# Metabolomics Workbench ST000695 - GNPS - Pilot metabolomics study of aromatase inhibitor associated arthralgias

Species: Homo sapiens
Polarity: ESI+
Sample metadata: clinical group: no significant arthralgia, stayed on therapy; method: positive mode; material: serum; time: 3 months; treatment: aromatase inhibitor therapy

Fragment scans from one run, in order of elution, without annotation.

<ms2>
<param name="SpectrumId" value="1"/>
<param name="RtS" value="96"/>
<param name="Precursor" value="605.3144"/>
<mzs>605.316 547.376 547.350 546.343 507.340 485.165 443.161 411.042 340.042 317.198 317.176 217.019 195.035 184.072 104.111 59.064</mzs>
<intensities>1000 30 101 35 30 7 30 23 9 15 33 41 12 20 15 81</intensities>
</ms2>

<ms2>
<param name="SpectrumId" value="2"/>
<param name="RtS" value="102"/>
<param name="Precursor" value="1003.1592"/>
<mzs>1003.159 992.682 992.638 991.673 991.645 910.539 910.509 809.193 755.518 755.478 534.292 519.311 518.322 518.302 497.343 496.337 478.326 459.248 184.073 104.108</mzs>
<intensities>1000 25 17 101 40 10 10 6 12 9 9 7 16 7 20 121 38 7 26 17</intensities>
</ms2>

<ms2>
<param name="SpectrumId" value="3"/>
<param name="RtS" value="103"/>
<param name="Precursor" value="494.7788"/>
<mzs>477.212 476.391 459.351 435.198 435.160 431.184 379.102 228.999 228.992 184.071 183.041 117.008 71.087</mzs>
<intensities>1000 235 208 67 539 268 210 245 98 263 452 35 82</intensities>
</ms2>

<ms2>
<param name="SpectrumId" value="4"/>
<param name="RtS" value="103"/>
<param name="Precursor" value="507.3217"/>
<mzs>507.324 505.703 498.325 496.336 494.745 489.313 478.325 477.786 462.198 462.171 459.261 459.242 313.276 240.108 239.020 195.033 184.074 124.998 104.108 86.100 71.087</mzs>
<intensities>1000 18 18 950 27 27 154 36 18 35 69 249 120 76 25 130 127 23 135 55 14</intensities>
</ms2>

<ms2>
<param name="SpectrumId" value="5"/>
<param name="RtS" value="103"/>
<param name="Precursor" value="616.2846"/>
<mzs>616.291 557.286 556.258 556.232 534.321 534.310 534.288 519.325 518.321 513.206 513.177 496.349 475.224 470.220 459.243 453.196 453.170 327.177 304.024 293.214 203.008 195.038 159.133 104.114 104.106 59.063</mzs>
<intensities>525 15 31 61 30 53 286 141 1000 44 140 29 160 42 258 14 55 35 60 45 123 18 25 13 45 104</intensities>
</ms2>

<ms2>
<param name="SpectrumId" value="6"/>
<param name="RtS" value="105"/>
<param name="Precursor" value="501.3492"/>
<mzs>501.349 442.281 184.073 105.110</mzs>
<intensities>1000 203 16 49</intensities>
</ms2>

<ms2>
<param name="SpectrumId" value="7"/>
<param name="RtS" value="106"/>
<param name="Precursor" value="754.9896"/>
<mzs>754.985 518.365 518.320 496.355 496.335 478.338 478.323 459.238 184.075 104.112 104.105 89.069 86.097</mzs>
<intensities>1000 36 641 58 682 19 34 149 75 18 70 10 19</intensities>
</ms2>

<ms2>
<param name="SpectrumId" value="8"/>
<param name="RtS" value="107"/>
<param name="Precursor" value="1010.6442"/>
<mzs>1010.643 991.689 991.667 811.492 763.001 762.975 568.323 534.284 518.354 518.319 518.293 515.309 510.346 497.357 496.338 104.108</mzs>
<intensities>1000 10 51 7 13 23 11 35 18 143 15 18 7 7 109 6</intensities>
</ms2>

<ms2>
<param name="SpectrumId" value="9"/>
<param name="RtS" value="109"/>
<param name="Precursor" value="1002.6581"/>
<mzs>1002.669 991.697 684.039 544.348 544.321 534.282 528.366 522.355 519.329 518.325 496.351 459.251 147.107 131.109 104.111</mzs>
<intensities>1000 56 23 52 41 167 10 56 61 230 30 38 32 41 11</intensities>
</ms2>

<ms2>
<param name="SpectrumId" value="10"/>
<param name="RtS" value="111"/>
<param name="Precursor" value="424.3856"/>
<mzs>407.337 239.149 195.122 177.112 151.097 133.086 89.061</mzs>
<intensities>465 1000 29 63 25 230 152</intensities>
</ms2>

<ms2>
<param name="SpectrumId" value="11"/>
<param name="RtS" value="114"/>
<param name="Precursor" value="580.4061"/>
<mzs>580.404 522.354 504.343 184.073 104.108</mzs>
<intensities>195 1000 56 123 25</intensities>
</ms2>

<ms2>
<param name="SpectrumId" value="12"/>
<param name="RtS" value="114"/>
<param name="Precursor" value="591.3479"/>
<mzs>591.341 574.430 573.473 573.447 573.425 555.429 542.335 533.387 533.357 533.332 531.336 518.337 511.444 510.433 492.251 492.230 447.344 436.177 435.176 195.036 59.064</mzs>
<intensities>1000 14 14 66 17 9 18 9 44 32 23 13 27 9 9 15 13 67 47 31 107</intensities>
</ms2>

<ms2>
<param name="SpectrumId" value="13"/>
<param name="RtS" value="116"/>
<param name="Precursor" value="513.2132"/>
<mzs>513.220 496.426 496.399 478.405 478.385 460.409 459.383 457.152 328.210 327.210 327.178 319.228 319.193 250.988 232.986 221.135 195.036 186.079 185.074 184.069</mzs>
<intensities>1000 23 53 78 37 29 54 779 37 37 12 18 98 134 46 10 172 23 46 48</intensities>
</ms2>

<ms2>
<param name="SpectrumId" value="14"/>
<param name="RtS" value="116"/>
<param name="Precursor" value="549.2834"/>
<mzs>549.284 531.362 490.237 489.238 435.178 408.770 319.201 228.998 195.035 185.077 184.072 133.064 125.001 59.063</mzs>
<intensities>1000 6 33 18 10 7 9 6 42 23 48 6 6 110</intensities>
</ms2>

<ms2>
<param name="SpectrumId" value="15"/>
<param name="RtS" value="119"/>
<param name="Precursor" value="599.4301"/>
<mzs>599.435 526.297 470.227 337.207 319.195 219.170 59.064</mzs>
<intensities>671 14 17 231 1000 12 20</intensities>
</ms2>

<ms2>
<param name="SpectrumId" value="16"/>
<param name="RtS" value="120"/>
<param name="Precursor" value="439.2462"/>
<mzs>439.251 397.225 379.217 337.206 320.200 319.194 263.126 207.103 199.112 135.082 119.086</mzs>
<intensities>225 13 208 194 21 1000 29 26 12 26 13</intensities>
</ms2>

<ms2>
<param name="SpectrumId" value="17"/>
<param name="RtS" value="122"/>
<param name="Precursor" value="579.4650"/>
<mzs>579.469 577.590 561.494 561.409 549.170 534.374 534.349 534.320 534.286 519.240 519.148 480.348 465.201 465.172 436.173 435.177 391.014 385.292 373.230 355.224 337.210 325.210 279.123 237.077 236.150 195.040 119.085 59.063</mzs>
<intensities>1000 94 236 62 61 180 200 60 300 326 118 171 140 140 127 81 51 212 293 196 72 94 130 40 80 73 187 542</intensities>
</ms2>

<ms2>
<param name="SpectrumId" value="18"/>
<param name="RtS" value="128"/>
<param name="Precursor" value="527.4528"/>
<mzs>510.409 510.187 454.125 328.205 327.201 310.194 284.179 283.174 239.148 222.139 221.138 178.115 177.112 134.090 133.086 90.064 89.060</mzs>
<intensities>390 155 63 941 1000 22 27 43 28 31 37 80 138 99 323 38 187</intensities>
</ms2>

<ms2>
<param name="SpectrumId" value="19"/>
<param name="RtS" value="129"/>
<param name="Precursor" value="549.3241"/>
<mzs>532.276 531.274 490.235 489.217 433.152 412.183 411.181 398.203 397.200 377.092 308.120 307.117 264.131 263.127 134.067 133.065 120.089 119.086</mzs>
<intensities>1000 33 14 18 12 42 16 73 27 14 16 18 44 57 17 45 87 242</intensities>
</ms2>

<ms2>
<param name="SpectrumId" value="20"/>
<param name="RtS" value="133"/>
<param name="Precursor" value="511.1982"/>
<mzs>511.199 509.561 508.746 493.348 492.343 473.144 455.135 328.290 259.116 185.076 184.073 125.001 105.111 104.107 86.098 60.084</mzs>
<intensities>1000 16 15 184 44 27 314 29 14 133 587 30 29 108 27 13</intensities>
</ms2>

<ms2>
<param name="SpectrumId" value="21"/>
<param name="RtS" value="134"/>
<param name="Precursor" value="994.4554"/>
<mzs>994.455 977.478 977.431 977.394 921.361 865.293 506.242 489.214 433.152 377.091 321.027</mzs>
<intensities>414 13 63 19 80 84 306 1000 334 211 29</intensities>
</ms2>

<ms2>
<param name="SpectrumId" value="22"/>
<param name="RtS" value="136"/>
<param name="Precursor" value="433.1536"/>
<mzs>433.153 416.213 377.090 335.178 321.028 281.138 279.115 271.207 244.996 243.173 241.063 223.051 215.142 213.163 205.040 175.015 165.028 159.081 151.018 147.116 147.021 135.080 129.010 120.089 119.085 117.011 83.050 57.073</mzs>
<intensities>1000 69 573 131 232 8 77 63 46 16 22 88 47 11 14 17 9 16 7 26 63 9 8 16 27 12 9 18</intensities>
</ms2>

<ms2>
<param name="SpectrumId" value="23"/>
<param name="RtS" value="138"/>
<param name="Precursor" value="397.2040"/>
<mzs>397.202 380.341 380.279 356.232 356.219 356.203 356.186 355.214 337.235 333.187 331.211 315.159 314.214 314.200 313.211 296.196 295.194 263.128 198.128 197.122 196.126 175.010 158.975 150.028 149.031 149.022 133.067 119.085</mzs>
<intensities>1000 45 67 65 43 130 151 43 42 136 42 477 307 172 203 705 256 139 48 64 64 45 87 109 42 91 79 597</intensities>
</ms2>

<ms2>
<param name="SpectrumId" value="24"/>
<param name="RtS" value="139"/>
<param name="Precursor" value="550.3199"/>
<mzs>533.280 532.276 490.220 413.188 412.187 399.202 398.206 397.196 356.284 309.130 308.115 297.124 279.120 265.133 264.131 263.127 237.162 236.153 235.144 232.983 135.079 134.069 133.065 121.091 120.089 119.086</mzs>
<intensities>1000 52 55 43 23 55 33 14 20 26 12 11 16 23 40 32 38 11 11 12 18 22 41 25 93 203</intensities>
</ms2>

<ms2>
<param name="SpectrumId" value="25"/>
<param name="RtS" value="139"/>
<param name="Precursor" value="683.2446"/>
<mzs>683.248 554.843 445.044 445.021 427.012 232.983 195.036 116.966</mzs>
<intensities>1000 13 35 140 381 8 580 57</intensities>
</ms2>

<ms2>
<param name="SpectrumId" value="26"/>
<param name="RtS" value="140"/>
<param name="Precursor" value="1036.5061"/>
<mzs>1036.518 548.300 547.268 531.270 489.227 411.200 411.177 397.191 307.119 279.125 263.123 243.097 235.145 133.065 119.084</mzs>
<intensities>249 479 43 1000 33 15 45 44 58 18 42 40 39 21 94</intensities>
</ms2>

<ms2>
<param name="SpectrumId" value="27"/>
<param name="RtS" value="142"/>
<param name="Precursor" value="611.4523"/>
<mzs>611.449 594.477 576.470 569.440 558.461 551.478 551.431 491.224 415.248 404.360 403.357 392.355 390.352 373.226 356.072 355.214 355.068 331.215 313.234 313.205 295.233 295.195 280.236 279.232 278.221 277.216 232.981 184.073</mzs>
<intensities>293 207 372 193 129 17 1000 26 19 59 21 19 22 29 27 87 18 51 15 445 16 796 52 64 31 23 21 19</intensities>
</ms2>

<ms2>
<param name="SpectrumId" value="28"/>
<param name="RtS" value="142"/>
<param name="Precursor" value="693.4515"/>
<mzs>693.449 655.423 651.424 633.496 633.436 633.268 591.439 591.410 573.435 573.411 437.200 437.174 395.197 377.194</mzs>
<intensities>1000 22 36 18 477 35 27 10 13 150 18 12 17 90</intensities>
</ms2>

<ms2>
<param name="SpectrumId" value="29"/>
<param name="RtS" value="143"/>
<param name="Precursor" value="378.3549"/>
<mzs>378.360 361.323 361.287 343.250 318.213 297.014 275.979 256.971 195.039 151.097</mzs>
<intensities>1000 267 63 61 74 71 41 40 87 66</intensities>
</ms2>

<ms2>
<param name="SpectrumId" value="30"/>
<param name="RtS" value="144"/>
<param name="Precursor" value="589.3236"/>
<mzs>589.327 587.431 572.478 531.269 59.064</mzs>
<intensities>1000 9 6 8 111</intensities>
</ms2>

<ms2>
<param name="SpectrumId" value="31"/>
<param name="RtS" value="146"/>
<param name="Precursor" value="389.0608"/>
<mzs>389.064 371.053 329.009 195.036 152.989 134.978 116.968</mzs>
<intensities>72 196 18 1000 24 34 270</intensities>
</ms2>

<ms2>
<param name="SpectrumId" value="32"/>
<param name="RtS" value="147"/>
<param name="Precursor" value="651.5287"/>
<mzs>651.532 606.163 593.485 591.474 591.387 457.329 237.079 195.036 185.079 184.074 125.002 59.063</mzs>
<intensities>755 126 82 60 37 64 47 81 178 1000 35 115</intensities>
</ms2>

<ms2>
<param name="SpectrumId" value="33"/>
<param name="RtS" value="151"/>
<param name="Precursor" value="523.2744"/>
<mzs>523.271 505.421 487.417 481.224 463.222 403.211 235.153 184.075 105.106 59.064</mzs>
<intensities>1000 228 21 21 187 342 44 59 40 208</intensities>
</ms2>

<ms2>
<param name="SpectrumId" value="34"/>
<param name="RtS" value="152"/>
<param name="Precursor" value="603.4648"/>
<mzs>603.464 546.358 524.376 339.223 321.209 262.052</mzs>
<intensities>802 19 18 348 1000 10</intensities>
</ms2>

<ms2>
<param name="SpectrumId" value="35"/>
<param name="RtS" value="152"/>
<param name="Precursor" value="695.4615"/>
<mzs>635.453 554.358 554.335 339.229 235.159 203.011 104.105</mzs>
<intensities>341 136 1000 71 30 28 118</intensities>
</ms2>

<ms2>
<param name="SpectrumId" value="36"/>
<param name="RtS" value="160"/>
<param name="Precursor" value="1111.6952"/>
<mzs>1111.700 972.467 832.352 660.292 659.301 638.313 637.307 581.240 546.353 525.184 487.277 475.395 475.375 475.317 475.293 474.354 474.267 473.365 473.258 469.129 469.109 440.332 439.320 393.090 337.027</mzs>
<intensities>339 12 11 16 28 12 63 118 1000 65 42 10 28 26 11 25 19 12 11 15 10 35 23 22 21</intensities>
</ms2>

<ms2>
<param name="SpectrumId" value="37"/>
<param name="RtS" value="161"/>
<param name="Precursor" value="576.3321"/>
<mzs>576.332 531.273 516.247 411.180 397.200 307.117 263.128 243.100 237.165 235.148 135.079 133.065 119.086</mzs>
<intensities>538 1000 25 59 120 30 114 19 13 21 11 59 310</intensities>
</ms2>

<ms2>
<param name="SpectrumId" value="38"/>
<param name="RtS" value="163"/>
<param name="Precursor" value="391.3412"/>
<mzs>356.285 293.212 283.149 196.039 195.123 195.030 177.124 167.041 149.026 133.087 116.973 89.061 67.060</mzs>
<intensities>63 114 28 35 1000 23 111 86 794 142 81 153 14</intensities>
</ms2>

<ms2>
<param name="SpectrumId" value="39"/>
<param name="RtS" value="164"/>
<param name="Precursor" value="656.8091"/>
<mzs>656.811 654.331 640.311 639.310 638.301 637.298 583.247 582.245 581.244 527.187 526.180 525.182 471.121 395.090 394.087 393.085 339.030 338.024 337.023</mzs>
<intensities>50 25 15 1000 22 185 405 93 55 76 39 17 10 14 16 14 12 16 18</intensities>
</ms2>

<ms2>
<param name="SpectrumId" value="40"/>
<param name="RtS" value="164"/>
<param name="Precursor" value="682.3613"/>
<mzs>682.364 637.303 581.242 525.186 393.091</mzs>
<intensities>1000 245 117 20 7</intensities>
</ms2>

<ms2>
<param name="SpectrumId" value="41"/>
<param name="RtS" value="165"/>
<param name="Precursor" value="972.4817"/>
<mzs>972.480 654.330 638.303 637.304 581.240 525.177</mzs>
<intensities>211 263 11 1000 135 16</intensities>
</ms2>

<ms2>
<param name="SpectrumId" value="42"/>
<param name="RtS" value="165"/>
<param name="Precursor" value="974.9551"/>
<mzs>974.959 966.455 966.435 677.304 660.294 659.287 657.367 657.320 656.337 655.345 655.330 654.325 642.309 641.333 640.314 639.313 638.309 637.300 584.244 583.256 582.264 582.238 581.239 527.183 526.179 525.188</mzs>
<intensities>597 17 13 14 11 607 21 35 69 17 71 183 14 14 120 247 290 1000 10 43 10 53 181 24 13 17</intensities>
</ms2>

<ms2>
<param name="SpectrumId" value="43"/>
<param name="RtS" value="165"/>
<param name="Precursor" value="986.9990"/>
<mzs>986.994 689.368 684.337 683.383 683.362 682.362 680.168 677.264 676.274 661.283 660.281 659.281 655.330 654.324 638.340 638.307 637.306 636.277 635.247 582.253 581.268 581.242 525.186</mzs>
<intensities>250 19 39 85 215 931 72 19 29 19 18 109 185 332 42 344 1000 28 37 27 18 236 42</intensities>
</ms2>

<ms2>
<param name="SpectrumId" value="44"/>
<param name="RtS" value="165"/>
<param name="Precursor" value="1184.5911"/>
<mzs>1184.596 654.328 637.304 548.300 531.274 411.181 397.202 307.118 263.128 119.086</mzs>
<intensities>381 21 74 101 1000 22 49 15 13 24</intensities>
</ms2>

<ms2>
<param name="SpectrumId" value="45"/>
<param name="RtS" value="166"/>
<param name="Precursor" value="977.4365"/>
<mzs>977.434 974.390 873.228 696.379 696.351 695.385 695.359 695.343 677.318 662.290 661.300 661.280 660.282 659.286 654.320 639.307 638.311 638.285 637.291 581.226 341.109</mzs>
<intensities>1000 11 21 14 19 14 25 18 42 14 32 18 59 975 14 55 47 36 102 17 10</intensities>
</ms2>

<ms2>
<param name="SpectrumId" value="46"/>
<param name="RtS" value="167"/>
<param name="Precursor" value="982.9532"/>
<mzs>982.951 675.275 675.253 654.326 637.336 637.299 581.250 581.231 525.182 452.387 346.359 346.284 239.143</mzs>
<intensities>746 527 718 542 159 1000 67 141 28 69 46 34 28</intensities>
</ms2>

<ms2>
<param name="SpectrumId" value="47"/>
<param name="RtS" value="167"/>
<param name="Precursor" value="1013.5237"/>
<mzs>1013.528 975.417 974.961 974.924 974.445 974.410 971.740 911.283 893.284 893.252 736.407 735.272 695.365 676.253 659.284 654.326 654.306 638.325 638.286 637.365 637.311 581.236 377.348 377.336 377.309 376.316 100.106 59.061</mzs>
<intensities>368 111 211 845 117 22 44 172 64 335 1000 58 75 74 654 159 114 54 18 36 903 202 28 162 239 418 36 19</intensities>
</ms2>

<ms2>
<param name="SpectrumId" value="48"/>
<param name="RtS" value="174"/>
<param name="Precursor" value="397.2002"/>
<mzs>397.199 380.207 362.195 337.294 337.085 295.034 281.240 277.035 277.024 263.126 256.967 217.124 216.947 207.098 157.102 150.028 149.025 147.115 135.076 133.104 133.066 119.086 113.131 101.060 95.048 91.054 69.072 67.054</mzs>
<intensities>1000 127 34 33 44 41 30 33 49 205 38 18 52 26 30 112 145 22 99 21 88 780 32 58 29 23 20 24</intensities>
</ms2>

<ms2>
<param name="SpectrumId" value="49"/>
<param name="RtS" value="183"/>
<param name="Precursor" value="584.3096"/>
<mzs>584.310 567.469 567.427 567.315 549.457 539.255 539.161 531.468 521.430 503.441 483.191 399.858 390.074 371.231 299.141 287.137 253.118 253.106 231.077 219.175 195.046 195.032 175.018 159.081 133.087 131.085 131.050 107.051</mzs>
<intensities>957 109 22 13 31 1000 13 42 25 25 155 15 22 31 84 16 25 13 56 22 12 13 48 183 14 20 19 37</intensities>
</ms2>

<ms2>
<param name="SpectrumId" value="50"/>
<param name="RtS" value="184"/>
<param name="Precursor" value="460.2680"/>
<mzs>460.270 443.417 443.255 425.402 425.338 415.208 407.391 402.985 399.233 380.348 363.321 363.296 281.245 281.138 195.139 191.108 169.105 135.080 133.066 129.056 119.087 111.043 107.086 91.058</mzs>
<intensities>1000 38 16 9 43 456 94 21 5 36 24 10 13 131 16 11 7 105 15 12 365 19 5 7</intensities>
</ms2>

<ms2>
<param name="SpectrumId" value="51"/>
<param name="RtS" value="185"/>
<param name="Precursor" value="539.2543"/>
<mzs>539.255 537.650 503.409 483.214 483.182 479.211 253.123 231.084 195.041 185.081 185.071 184.074 175.020 175.009 159.081 145.065 131.087 121.104 116.970 107.048 104.110</mzs>
<intensities>1000 47 11 106 181 33 57 60 87 14 19 162 64 27 306 31 125 17 22 59 76</intensities>
</ms2>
